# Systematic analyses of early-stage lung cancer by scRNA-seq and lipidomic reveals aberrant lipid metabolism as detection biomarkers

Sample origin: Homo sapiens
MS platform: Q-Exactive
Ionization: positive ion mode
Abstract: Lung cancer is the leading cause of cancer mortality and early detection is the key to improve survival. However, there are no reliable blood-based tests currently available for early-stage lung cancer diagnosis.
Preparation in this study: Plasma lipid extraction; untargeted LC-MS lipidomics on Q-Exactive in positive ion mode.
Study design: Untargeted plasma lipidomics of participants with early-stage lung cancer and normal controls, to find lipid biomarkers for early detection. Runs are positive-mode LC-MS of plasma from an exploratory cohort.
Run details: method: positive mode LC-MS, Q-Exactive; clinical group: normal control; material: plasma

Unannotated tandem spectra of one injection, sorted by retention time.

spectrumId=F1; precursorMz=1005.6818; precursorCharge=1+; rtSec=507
# mz,I(rel)
86.097,36.13
91.930,10.13
125.000,15.76
184.074,100.00
713.528,8.52

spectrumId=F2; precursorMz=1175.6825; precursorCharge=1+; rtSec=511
# mz,I(rel)
86.097,13.11
91.930,9.25
125.001,3.18
184.074,41.72
277.859,2.19
420.945,2.86
638.538,2.95
1175.683,100.00

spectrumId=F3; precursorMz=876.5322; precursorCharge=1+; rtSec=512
# mz,I(rel)
86.097,17.29
91.928,11.29
91.935,4.65
125.000,8.62
184.074,100.00
876.533,10.12

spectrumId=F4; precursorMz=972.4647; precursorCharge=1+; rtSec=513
# mz,I(rel)
86.097,19.57
125.000,11.44
184.074,100.00
185.077,4.68
972.460,15.34

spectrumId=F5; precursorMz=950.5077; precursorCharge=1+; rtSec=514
# mz,I(rel)
86.097,23.74
125.000,13.29
184.074,100.00
950.504,19.02

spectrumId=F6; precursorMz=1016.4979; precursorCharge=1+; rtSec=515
# mz,I(rel)
86.097,34.47
125.000,19.76
184.074,100.00
185.077,8.01
203.107,6.56
259.169,26.15
260.173,9.36
1016.495,29.49

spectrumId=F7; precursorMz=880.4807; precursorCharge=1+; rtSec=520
# mz,I(rel)
86.097,19.06
125.000,10.93
184.074,100.00
880.476,9.64

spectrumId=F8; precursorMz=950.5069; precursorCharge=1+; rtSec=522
# mz,I(rel)
86.097,26.68
91.931,8.23
125.000,8.22
184.074,100.00
950.508,18.59

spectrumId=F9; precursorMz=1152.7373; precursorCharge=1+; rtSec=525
# mz,I(rel)
91.930,7.73
163.039,43.63
184.074,7.28
203.107,20.20
219.102,64.01
219.174,13.31
259.170,100.00
260.173,11.19
1152.746,15.55

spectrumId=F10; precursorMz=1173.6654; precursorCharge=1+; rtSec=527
# mz,I(rel)
91.927,4.46
91.933,11.53
104.040,2.23
111.011,2.26
184.073,9.65
192.168,2.42
234.216,2.47
366.858,2.79
508.679,2.71
671.240,3.15
1173.668,100.00

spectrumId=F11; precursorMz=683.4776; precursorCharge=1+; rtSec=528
# mz,I(rel)
59.061,100.00
73.048,14.50
91.058,23.36
91.933,5.90
149.045,5.71
167.056,9.37
225.043,8.31
239.095,6.82
285.009,6.73
299.062,5.28
355.072,8.91
359.030,18.08
429.089,17.40

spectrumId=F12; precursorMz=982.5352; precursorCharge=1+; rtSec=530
# mz,I(rel)
86.097,29.27
91.929,7.84
125.000,14.67
184.074,100.00
185.077,5.81
982.539,9.96

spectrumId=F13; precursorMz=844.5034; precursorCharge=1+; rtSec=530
# mz,I(rel)
86.097,26.34
91.931,20.98
125.000,12.26
184.074,100.00
844.506,12.72

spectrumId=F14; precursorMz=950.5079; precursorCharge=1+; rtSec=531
# mz,I(rel)
86.097,21.88
91.933,12.99
125.000,11.37
184.074,100.00
950.503,15.59

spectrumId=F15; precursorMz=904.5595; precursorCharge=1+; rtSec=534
# mz,I(rel)
86.097,22.86
125.000,9.74
184.074,100.00
904.554,10.38

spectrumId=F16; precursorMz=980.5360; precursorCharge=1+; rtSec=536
# mz,I(rel)
86.097,28.86
125.000,13.66
184.074,100.00

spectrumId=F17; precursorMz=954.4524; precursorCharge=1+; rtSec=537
# mz,I(rel)
86.097,28.30
91.927,5.07
91.934,10.52
125.000,14.89
184.074,100.00
198.091,4.72
954.455,20.19

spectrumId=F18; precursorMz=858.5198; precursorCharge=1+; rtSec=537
# mz,I(rel)
86.097,22.61
125.001,5.38
142.902,4.05
184.074,100.00
397.074,4.17
469.330,5.98
686.068,4.50

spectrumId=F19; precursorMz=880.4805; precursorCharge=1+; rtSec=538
# mz,I(rel)
86.097,19.56
91.929,4.20
125.000,11.33
184.074,100.00
880.476,8.62

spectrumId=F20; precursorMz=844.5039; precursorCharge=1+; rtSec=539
# mz,I(rel)
86.097,24.16
91.932,7.12
125.000,12.31
184.074,100.00
844.508,17.33

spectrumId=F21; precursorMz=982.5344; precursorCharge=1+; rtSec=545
# mz,I(rel)
86.097,23.00
125.000,12.60
184.074,100.00
185.078,5.44
982.538,7.20

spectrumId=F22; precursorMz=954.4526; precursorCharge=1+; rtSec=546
# mz,I(rel)
86.097,28.25
91.930,17.48
125.000,11.49
184.074,100.00
954.449,22.57

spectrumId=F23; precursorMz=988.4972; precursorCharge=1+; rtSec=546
# mz,I(rel)
86.097,25.34
91.933,9.96
125.000,13.62
184.074,100.00
185.077,6.91
953.546,6.29
988.499,15.04

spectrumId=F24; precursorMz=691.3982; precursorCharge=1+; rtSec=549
# mz,I(rel)
64.969,4.32
71.079,4.73
71.897,4.68
89.977,4.22
91.928,10.83
91.934,24.07
132.859,5.58
184.074,12.14
276.095,5.61
301.140,5.50
391.338,5.85
413.268,9.45
691.400,100.00

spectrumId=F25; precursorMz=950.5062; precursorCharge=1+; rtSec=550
# mz,I(rel)
86.097,21.45
91.931,17.21
125.000,13.78
184.074,100.00
950.499,13.51

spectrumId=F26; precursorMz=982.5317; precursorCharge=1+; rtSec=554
# mz,I(rel)
86.097,22.27
91.931,5.57
125.001,15.10
184.074,100.00
982.530,12.03

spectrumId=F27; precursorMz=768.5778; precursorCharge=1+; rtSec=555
# mz,I(rel)
74.097,4.09
116.082,19.52
116.144,100.00
184.074,11.80

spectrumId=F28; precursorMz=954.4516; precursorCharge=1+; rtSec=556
# mz,I(rel)
86.097,28.91
91.930,19.04
125.001,11.03
184.074,100.00
954.456,16.36

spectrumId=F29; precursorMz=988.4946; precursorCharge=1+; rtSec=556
# mz,I(rel)
86.097,22.09
125.000,13.99
184.074,100.00
185.077,7.37
988.501,15.16

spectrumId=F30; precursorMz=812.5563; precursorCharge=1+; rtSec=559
# mz,I(rel)
86.097,18.77
91.932,6.68
125.000,10.42
184.074,100.00
812.560,6.98

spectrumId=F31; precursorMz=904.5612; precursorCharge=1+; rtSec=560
# mz,I(rel)
86.097,20.14
125.000,10.72
184.074,100.00
904.561,14.11

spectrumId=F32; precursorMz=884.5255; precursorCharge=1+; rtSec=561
# mz,I(rel)
86.097,25.05
91.931,23.73
125.000,5.38
169.817,4.35
184.074,100.00
185.077,4.84
665.906,4.50
884.516,19.52

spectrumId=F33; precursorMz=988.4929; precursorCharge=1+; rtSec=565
# mz,I(rel)
86.097,24.87
125.001,10.46
184.074,100.00
185.077,6.10
988.498,15.17

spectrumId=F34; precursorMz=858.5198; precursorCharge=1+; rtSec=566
# mz,I(rel)
86.097,22.83
91.930,7.71
125.000,11.00
184.074,100.00
198.089,6.22
858.519,21.11

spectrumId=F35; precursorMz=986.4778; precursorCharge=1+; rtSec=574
# mz,I(rel)
86.097,25.05
91.929,6.30
125.000,13.48
184.074,100.00
185.077,7.45

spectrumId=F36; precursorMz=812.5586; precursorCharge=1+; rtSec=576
# mz,I(rel)
86.097,16.48
91.930,4.32
125.000,10.22
184.074,100.00
812.557,10.32

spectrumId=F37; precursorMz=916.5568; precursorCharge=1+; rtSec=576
# mz,I(rel)
86.097,18.35
125.000,11.05
184.074,100.00
469.330,30.22
470.331,11.60

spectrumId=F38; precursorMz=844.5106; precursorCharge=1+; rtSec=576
# mz,I(rel)
86.097,17.69
91.929,4.47
125.000,10.94
184.074,100.00
503.157,15.03
504.159,5.50
844.498,9.51

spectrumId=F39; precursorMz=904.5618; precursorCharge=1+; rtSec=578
# mz,I(rel)
86.097,14.65
125.000,14.06
184.074,100.00
904.564,14.15

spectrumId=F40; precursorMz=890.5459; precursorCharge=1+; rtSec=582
# mz,I(rel)
86.097,17.47
125.000,10.52
184.074,100.00
890.548,13.27

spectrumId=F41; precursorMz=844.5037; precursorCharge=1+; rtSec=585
# mz,I(rel)
86.097,18.99
91.934,5.30
125.000,11.55
184.074,100.00
844.505,11.39

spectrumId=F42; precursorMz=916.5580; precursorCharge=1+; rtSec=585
# mz,I(rel)
86.097,22.34
91.930,13.13
125.000,10.60
184.074,100.00
469.329,34.84
470.335,13.81
916.560,11.74

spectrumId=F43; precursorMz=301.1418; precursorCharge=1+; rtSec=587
# mz,I(rel)
89.061,2.44
91.930,13.07
102.092,3.97
106.066,3.62
301.142,100.00

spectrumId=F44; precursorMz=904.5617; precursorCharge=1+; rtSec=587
# mz,I(rel)
86.097,18.96
125.000,11.00
184.074,100.00
904.560,12.72

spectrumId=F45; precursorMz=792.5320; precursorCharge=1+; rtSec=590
# mz,I(rel)
86.097,15.49
91.929,18.41
125.000,14.64
184.074,100.00
792.528,15.58

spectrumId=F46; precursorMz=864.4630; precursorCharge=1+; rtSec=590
# mz,I(rel)
86.097,25.12
125.000,10.60
184.074,100.00
185.077,5.42
864.463,11.80

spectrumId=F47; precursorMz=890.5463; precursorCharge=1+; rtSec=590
# mz,I(rel)
86.097,18.18
125.000,11.43
184.074,100.00
890.545,13.26

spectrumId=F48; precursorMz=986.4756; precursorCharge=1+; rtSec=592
# mz,I(rel)
86.097,19.79
91.932,7.40
125.000,15.69
184.074,100.00
185.077,6.57
986.485,10.24

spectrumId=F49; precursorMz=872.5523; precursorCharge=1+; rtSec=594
# mz,I(rel)
86.097,19.26
91.933,9.39
125.000,11.45
184.074,100.00
872.545,12.63

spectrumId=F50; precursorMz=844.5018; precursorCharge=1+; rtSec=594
# mz,I(rel)
86.097,18.02
125.000,10.51
184.074,100.00
844.501,7.10

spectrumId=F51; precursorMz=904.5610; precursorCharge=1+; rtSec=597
# mz,I(rel)
86.097,18.65
125.000,9.66
184.074,100.00
185.077,4.20
904.565,11.91

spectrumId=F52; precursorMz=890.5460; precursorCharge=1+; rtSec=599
# mz,I(rel)
86.097,16.96
125.000,9.32
184.074,100.00
890.547,11.40

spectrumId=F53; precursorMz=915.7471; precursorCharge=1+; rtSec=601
# mz,I(rel)
86.097,7.28
125.000,4.51
184.074,37.26
329.173,4.34
469.321,41.36
469.366,100.00
470.326,10.25
470.370,21.22

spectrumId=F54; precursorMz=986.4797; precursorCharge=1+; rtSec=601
# mz,I(rel)
86.097,21.83
125.000,10.03
184.074,100.00
185.077,4.99
986.480,12.38

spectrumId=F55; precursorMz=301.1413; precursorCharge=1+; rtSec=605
# mz,I(rel)
59.061,2.02
89.060,1.85
102.092,4.17
106.065,3.93
301.142,100.00

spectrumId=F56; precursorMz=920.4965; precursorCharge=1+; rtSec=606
# mz,I(rel)
86.097,21.34
125.000,13.54
184.074,100.00
185.077,7.69
920.497,7.67

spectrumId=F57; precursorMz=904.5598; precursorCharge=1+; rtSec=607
# mz,I(rel)
86.097,27.59
91.929,16.82
91.935,4.79
125.001,11.30
184.074,100.00
904.557,10.71

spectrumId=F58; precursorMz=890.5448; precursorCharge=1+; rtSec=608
# mz,I(rel)
86.097,20.17
125.000,10.62
184.074,100.00
890.545,14.10

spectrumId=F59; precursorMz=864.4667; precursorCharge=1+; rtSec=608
# mz,I(rel)
86.097,20.98
125.000,11.10
184.074,100.00
185.077,8.10
864.455,7.32

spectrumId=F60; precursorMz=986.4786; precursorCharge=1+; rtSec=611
# mz,I(rel)
86.097,20.75
91.931,5.97
125.000,12.41
184.074,100.00
185.077,6.12
986.486,12.08

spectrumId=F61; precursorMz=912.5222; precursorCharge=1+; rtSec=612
# mz,I(rel)
86.097,35.45
91.929,20.94
125.000,17.93
184.074,100.00
185.077,11.19
657.503,7.48
912.530,24.73

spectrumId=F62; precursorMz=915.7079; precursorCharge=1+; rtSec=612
# mz,I(rel)
86.097,22.86
91.932,4.10
125.000,11.86
184.074,99.32
469.324,100.00
470.333,17.93

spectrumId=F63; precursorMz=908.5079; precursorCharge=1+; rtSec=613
# mz,I(rel)
86.097,23.06
102.128,4.44
125.001,14.89
184.074,100.00
908.506,11.28

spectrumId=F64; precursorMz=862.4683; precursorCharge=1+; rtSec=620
# mz,I(rel)
86.097,24.82
125.000,10.30
184.074,100.00
862.465,4.08

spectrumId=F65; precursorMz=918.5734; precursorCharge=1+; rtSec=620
# mz,I(rel)
86.097,19.08
91.930,8.45
125.000,10.64
184.074,100.00
185.078,5.09
918.572,5.50

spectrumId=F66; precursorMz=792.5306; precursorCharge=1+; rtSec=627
# mz,I(rel)
60.082,4.68
86.097,27.25
125.000,12.96
184.074,100.00
541.478,4.63
792.531,15.30

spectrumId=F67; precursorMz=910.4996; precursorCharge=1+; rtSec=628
# mz,I(rel)
86.097,20.75
125.000,13.05
184.074,100.00
185.077,5.89
910.513,7.90

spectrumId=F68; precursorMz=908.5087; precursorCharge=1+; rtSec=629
# mz,I(rel)
86.097,19.12
91.931,6.54
125.000,11.09
184.074,100.00
908.506,9.95

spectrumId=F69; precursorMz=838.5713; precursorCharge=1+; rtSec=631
# mz,I(rel)
86.097,20.29
125.000,13.33
184.074,100.00

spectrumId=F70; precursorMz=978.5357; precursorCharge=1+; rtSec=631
# mz,I(rel)
86.097,27.61
125.000,15.32
184.074,100.00
978.533,20.53

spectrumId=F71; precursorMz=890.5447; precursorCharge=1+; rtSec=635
# mz,I(rel)
86.097,16.04
91.932,8.01
125.000,8.81
184.074,100.00
185.078,4.84
890.546,10.97

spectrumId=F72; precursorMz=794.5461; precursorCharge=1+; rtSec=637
# mz,I(rel)
86.097,24.74
91.932,6.04
125.000,9.87
184.074,100.00
794.544,18.33

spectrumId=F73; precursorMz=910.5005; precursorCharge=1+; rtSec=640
# mz,I(rel)
86.097,21.00
91.929,13.39
125.000,10.06
184.074,100.00

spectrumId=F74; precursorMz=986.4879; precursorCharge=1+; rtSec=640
# mz,I(rel)
86.097,20.30
125.000,12.18
184.074,100.00
185.078,7.36
986.491,13.85

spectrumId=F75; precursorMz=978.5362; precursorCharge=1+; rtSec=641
# mz,I(rel)
86.097,26.42
91.929,6.12
125.000,11.72
184.074,100.00
978.531,19.26

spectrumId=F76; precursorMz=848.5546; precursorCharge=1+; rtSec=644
# mz,I(rel)
86.097,21.98
91.933,11.20
125.000,8.77
184.074,100.00
831.531,5.72
848.559,6.22

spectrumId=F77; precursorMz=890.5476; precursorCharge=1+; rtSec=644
# mz,I(rel)
86.097,37.43
125.000,21.15
184.074,100.00
890.542,4.57

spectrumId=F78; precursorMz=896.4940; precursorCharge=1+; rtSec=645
# mz,I(rel)
86.097,17.40
125.000,11.27
184.074,100.00
185.077,5.83
896.497,11.63

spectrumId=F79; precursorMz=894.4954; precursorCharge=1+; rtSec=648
# mz,I(rel)
86.097,20.15
125.000,11.62
184.074,100.00
894.493,11.46

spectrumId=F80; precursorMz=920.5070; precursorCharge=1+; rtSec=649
# mz,I(rel)
86.097,23.12
125.000,11.59
184.074,100.00
185.077,5.82
920.498,9.94

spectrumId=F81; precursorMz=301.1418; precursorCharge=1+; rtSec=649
# mz,I(rel)
59.072,1.72
89.060,1.80
106.066,10.04
275.943,2.10
301.142,100.00

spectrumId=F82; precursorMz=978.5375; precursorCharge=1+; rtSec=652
# mz,I(rel)
86.097,23.95
91.933,11.41
125.000,9.91
184.074,100.00
978.528,13.99

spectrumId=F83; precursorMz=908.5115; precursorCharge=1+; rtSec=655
# mz,I(rel)
86.097,19.67
91.928,8.56
91.934,5.25
125.000,12.87
184.074,100.00
908.513,11.68

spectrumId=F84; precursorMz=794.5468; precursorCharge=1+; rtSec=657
# mz,I(rel)
86.097,23.99
125.000,7.80
184.074,100.00
510.896,4.33
794.542,21.57

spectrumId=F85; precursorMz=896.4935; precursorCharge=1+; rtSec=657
# mz,I(rel)
86.097,19.91
125.000,11.52
184.074,100.00
185.077,4.95
896.493,9.56

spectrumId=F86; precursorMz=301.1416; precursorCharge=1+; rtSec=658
# mz,I(rel)
59.061,1.75
89.060,2.43
102.092,2.97
104.895,1.79
106.066,3.98
162.887,1.63
301.142,100.00

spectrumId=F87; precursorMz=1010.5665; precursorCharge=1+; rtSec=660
# mz,I(rel)
86.097,23.86
91.929,13.04
91.935,5.28
125.001,11.13
184.074,100.00

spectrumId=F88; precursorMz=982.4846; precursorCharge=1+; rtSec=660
# mz,I(rel)
86.097,22.47
125.000,11.40
184.074,100.00
982.483,25.02

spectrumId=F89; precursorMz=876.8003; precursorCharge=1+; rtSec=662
# mz,I(rel)
86.097,16.92
91.933,13.46
125.000,12.15
184.074,100.00
185.078,4.79

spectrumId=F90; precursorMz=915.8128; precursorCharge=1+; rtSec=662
# mz,I(rel)
86.097,31.91
91.930,43.38
125.000,8.52
128.875,5.49
146.982,9.27
184.074,100.00
203.088,5.16
310.778,5.37
358.167,5.79
424.044,5.81
469.331,20.37
606.325,5.47
866.475,7.26

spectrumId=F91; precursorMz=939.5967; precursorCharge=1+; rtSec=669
# mz,I(rel)
86.097,15.67
91.930,5.51
170.929,3.86
184.073,51.32
219.175,16.61
277.836,4.78
359.668,4.67
678.791,5.33
939.600,100.00
